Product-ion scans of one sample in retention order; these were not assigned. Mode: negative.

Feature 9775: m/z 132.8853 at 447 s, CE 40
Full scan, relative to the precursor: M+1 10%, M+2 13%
m/z (Th)	RelativeIntensity
92.0236	0.8
92.9589	1.0
99.9250	1.1
100.9323	0.7
104.9852	1.6
115.9198	4.1
132.8854	100.0

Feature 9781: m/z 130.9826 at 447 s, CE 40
m/z (Th)	RelativeIntensity
86.9923	15.4
102.9875	100.0
103.9882	22.1
115.9194	56.0

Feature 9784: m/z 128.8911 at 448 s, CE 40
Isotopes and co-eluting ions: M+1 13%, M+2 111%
m/z (Th)	RelativeIntensity
102.9875	1.8
128.8912	100.0

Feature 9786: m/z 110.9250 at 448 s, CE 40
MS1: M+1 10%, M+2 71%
m/z (Th)	RelativeIntensity
73.0299	1.6
110.9250	100.0

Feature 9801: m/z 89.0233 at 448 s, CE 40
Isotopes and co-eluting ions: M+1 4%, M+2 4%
m/z (Th)	RelativeIntensity
61.3967	2.3
71.0124	2.8
82.8404	2.0
89.0233	100.0

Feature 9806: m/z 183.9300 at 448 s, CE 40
m/z (Th)	RelativeIntensity
61.9873	100.0
63.9915	1.1
183.9302	16.2

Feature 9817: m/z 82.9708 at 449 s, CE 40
m/z (Th)	RelativeIntensity
67.2184	100.0

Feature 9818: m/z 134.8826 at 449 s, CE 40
m/z (Th)	RelativeIntensity
92.0240	64.2
92.9586	63.7
99.9244	100.0

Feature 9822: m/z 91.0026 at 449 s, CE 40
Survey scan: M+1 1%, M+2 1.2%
m/z (Th)	RelativeIntensity
60.3724	100.0
70.2523	62.0
81.6397	68.1
84.7272	77.1

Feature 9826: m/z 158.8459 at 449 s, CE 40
m/z (Th)	RelativeIntensity
61.9873	63.3
63.9915	1.3
70.9977	9.6
71.9988	1.3
86.9927	18.9
87.9932	2.6
100.9326	5.6
102.9876	32.1
103.9884	4.1
104.9856	1.5
114.9877	18.6
115.9197	6.4
115.9880	2.5
130.8964	1.2
130.9827	100.0
131.9838	13.2
132.9804	5.6
141.8675	1.4
158.8457	37.5

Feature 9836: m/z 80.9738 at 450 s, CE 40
m/z (Th)	RelativeIntensity
72.4653	97.2
72.7763	100.0

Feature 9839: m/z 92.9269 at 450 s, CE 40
m/z (Th)	RelativeIntensity
92.9271	100.0

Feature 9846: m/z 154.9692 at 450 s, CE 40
m/z (Th)	RelativeIntensity
61.9873	100.0
112.9221	4.8
126.9025	4.7
128.8997	2.2

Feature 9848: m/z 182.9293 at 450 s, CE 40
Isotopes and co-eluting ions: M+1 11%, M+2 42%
m/z (Th)	RelativeIntensity
61.9873	100.0
182.9294	55.8

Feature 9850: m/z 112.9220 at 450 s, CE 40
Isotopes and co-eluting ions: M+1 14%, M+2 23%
m/z (Th)	RelativeIntensity
80.1055	1.8
97.9300	2.0
102.9876	6.9
112.9221	100.0

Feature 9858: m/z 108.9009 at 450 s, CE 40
m/z (Th)	RelativeIntensity
76.4604	36.7
108.9003	100.0

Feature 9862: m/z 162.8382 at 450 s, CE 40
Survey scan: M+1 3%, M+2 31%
m/z (Th)	RelativeIntensity
135.0058	0.6
162.8384	100.0

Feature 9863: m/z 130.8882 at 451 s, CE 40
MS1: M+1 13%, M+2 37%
m/z (Th)	RelativeIntensity
130.0860	0.6
130.8531	0.7
130.8882	100.0
130.9258	0.9
130.9332	0.8

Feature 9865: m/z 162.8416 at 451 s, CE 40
m/z (Th)	RelativeIntensity
162.8385	100.0
162.8916	0.5
162.9025	0.8

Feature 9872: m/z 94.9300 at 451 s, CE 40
m/z (Th)	RelativeIntensity
78.9582	100.0
79.9567	36.7

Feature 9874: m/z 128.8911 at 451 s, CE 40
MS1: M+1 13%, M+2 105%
m/z (Th)	RelativeIntensity
128.8465	0.7
128.8912	100.0
128.9250	1.0
128.9366	0.8

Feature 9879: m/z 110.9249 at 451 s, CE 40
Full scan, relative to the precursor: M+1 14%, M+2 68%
m/z (Th)	RelativeIntensity
52.0078	1.5
80.0876	1.5
110.9249	100.0

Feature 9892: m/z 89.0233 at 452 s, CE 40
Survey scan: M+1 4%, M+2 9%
m/z (Th)	RelativeIntensity
87.0070	2.4
89.0232	100.0

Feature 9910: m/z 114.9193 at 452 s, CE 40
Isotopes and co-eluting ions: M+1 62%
m/z (Th)	RelativeIntensity
99.9246	100.0
102.9878	19.8
114.9187	73.9

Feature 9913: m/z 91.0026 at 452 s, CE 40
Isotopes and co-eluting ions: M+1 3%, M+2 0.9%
m/z (Th)	RelativeIntensity
60.3348	100.0
76.6924	88.8

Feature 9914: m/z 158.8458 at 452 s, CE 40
m/z (Th)	RelativeIntensity
61.9872	100.0
62.9845	1.9
63.9917	2.0
70.9977	5.9
86.9927	13.9
87.9936	1.5
100.9324	8.5
101.9323	1.1
102.9876	20.3
103.9884	2.9
104.9847	1.4
114.9301	1.0
114.9875	12.4
115.9194	7.9
115.9885	2.2
116.9234	2.4
130.8972	3.3
130.9827	66.7
131.9842	9.7
132.9803	3.3
141.8664	2.7
158.8455	56.4

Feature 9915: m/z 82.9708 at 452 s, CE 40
m/z (Th)	RelativeIntensity
52.9236	86.4
69.9924	78.9
77.0702	100.0

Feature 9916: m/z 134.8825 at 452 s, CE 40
m/z (Th)	RelativeIntensity
92.0245	30.0
99.9247	100.0

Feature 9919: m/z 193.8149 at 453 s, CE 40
m/z (Th)	RelativeIntensity
61.9872	3.0
158.8457	10.0
160.8412	100.0
193.8151	3.9

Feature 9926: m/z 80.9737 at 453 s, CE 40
m/z (Th)	RelativeIntensity
80.9157	100.0

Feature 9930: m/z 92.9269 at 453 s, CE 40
m/z (Th)	RelativeIntensity
68.0352	3.9
80.0833	4.1
89.1272	3.3
92.9270	100.0

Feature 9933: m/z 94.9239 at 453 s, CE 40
m/z (Th)	RelativeIntensity
78.9581	34.4
94.9233	100.0

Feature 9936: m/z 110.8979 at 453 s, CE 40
m/z (Th)	RelativeIntensity
78.3470	38.3
110.8970	100.0

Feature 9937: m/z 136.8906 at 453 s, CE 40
m/z (Th)	RelativeIntensity
61.9873	1.8
94.9300	27.1
110.9249	100.0
136.8909	23.6

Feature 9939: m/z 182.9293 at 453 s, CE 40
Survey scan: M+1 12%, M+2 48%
m/z (Th)	RelativeIntensity
61.9872	100.0
182.9293	54.8

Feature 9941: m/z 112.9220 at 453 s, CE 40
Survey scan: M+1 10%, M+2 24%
m/z (Th)	RelativeIntensity
102.9869	3.3
110.0950	2.1
112.9220	100.0

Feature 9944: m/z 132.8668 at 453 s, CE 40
m/z (Th)	RelativeIntensity
99.9245	100.0
115.9197	63.6

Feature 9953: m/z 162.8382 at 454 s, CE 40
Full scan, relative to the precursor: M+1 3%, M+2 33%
m/z (Th)	RelativeIntensity
162.8009	0.5
162.8384	100.0
162.8916	0.6
162.9021	0.8

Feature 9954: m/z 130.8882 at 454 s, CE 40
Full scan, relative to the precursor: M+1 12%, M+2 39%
m/z (Th)	RelativeIntensity
130.0871	0.7
130.8418	0.5
130.8530	0.9
130.8602	0.5
130.8883	100.0
130.9259	0.7
130.9335	0.8

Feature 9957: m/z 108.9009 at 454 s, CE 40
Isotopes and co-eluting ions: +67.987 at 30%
m/z (Th)	RelativeIntensity
50.6786	29.1
52.1491	30.6
81.5954	31.4
108.9006	100.0

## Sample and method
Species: Homo sapiens
MS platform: Thermo Q Exactive HF-X Orbitrap
Genotype: non-targeting control shRNA
Strain: SNU-668 Erastin-resistant
Method: negative ion mode
Material: gastric cancer cells
This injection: sample source: NC2; treatment: Control
Title: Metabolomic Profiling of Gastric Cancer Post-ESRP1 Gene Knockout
